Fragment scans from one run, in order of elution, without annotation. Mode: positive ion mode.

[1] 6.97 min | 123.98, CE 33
56.92 1; 67.79 7; 78.94 2; 95.01 4; 104.84 2;
105.89 5; 106.90 100; 123.96 78

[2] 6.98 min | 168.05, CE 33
83.93 6; 84.80 3; 107.02 1; 109.07 1; 110.93 1;
120.09 1; 120.99 34; 121.93 22; 122.88 5; 124.92 1;
129.90 2; 130.88 3; 131.89 2; 132.96 1; 134.93 4;
135.97 2; 139.01 12; 140.04 18; 141.08 1; 148.99 23;
149.93 100; 151.02 44; 168.02 3

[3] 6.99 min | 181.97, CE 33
104.80 1; 133.07 53; 134.11 100; 135.04 42; 136.03 6;
148.88 2; 154.02 1; 160.89 2; 162.05 3; 163.04 8;
163.96 19; 165.06 4; 180.05 1

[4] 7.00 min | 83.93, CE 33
83.76 100

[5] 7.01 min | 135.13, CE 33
72.74 2; 73.95 1; 87.92 1; 88.98 33; 90.85 2;
92.99 1; 102.03 1; 106.11 2; 106.84 8; 107.86 3;
115.79 3; 116.82 7; 117.80 11; 134.97 100

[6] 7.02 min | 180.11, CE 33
123.04 3; 132.00 9; 132.99 73; 133.94 80; 135.07 23;
135.92 2; 136.93 2; 145.04 1; 146.89 3; 148.02 1;
150.01 1; 151.13 6; 152.09 4; 153.13 1; 160.92 10;
161.83 17; 162.98 100; 179.99 2

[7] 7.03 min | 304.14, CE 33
111.05 2; 199.17 17; 285.17 1; 286.78 100

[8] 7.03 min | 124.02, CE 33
56.98 1; 67.75 9; 78.91 2; 94.90 4; 105.11 2;
106.90 100; 123.93 72

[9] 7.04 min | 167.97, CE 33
83.16 1; 83.86 10; 84.89 3; 104.96 2; 106.99 2;
108.92 1; 111.07 1; 120.97 39; 121.89 18; 122.87 7;
123.89 1; 124.87 2; 129.87 2; 131.03 4; 131.87 4;
132.98 1; 134.81 5; 135.95 3; 136.86 1; 137.98 1;
139.03 15; 140.03 25; 140.97 1; 149.15 42; 149.98 100;
151.06 59; 167.96 4

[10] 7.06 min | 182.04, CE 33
104.97 2; 133.09 49; 134.06 100; 135.02 38; 136.11 6;
148.88 1; 153.04 1; 160.90 1; 162.01 4; 162.95 7;
163.92 22; 165.03 5

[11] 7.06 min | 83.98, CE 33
83.83 100

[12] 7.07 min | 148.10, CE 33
73.93 4; 86.96 2; 87.98 3; 100.93 11; 101.90 41;
102.83 2; 114.99 1; 118.94 5; 120.10 3; 121.05 8;
128.98 50; 129.99 100; 130.92 30; 148.05 5

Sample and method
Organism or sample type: Nicotiana tabacum
Sample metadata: method: LC-MS positive ion mode, Thermo LTQ; material: leaf; strain: White Burley
Dataset: M-CMV infected Nicotiana tabacum
Repository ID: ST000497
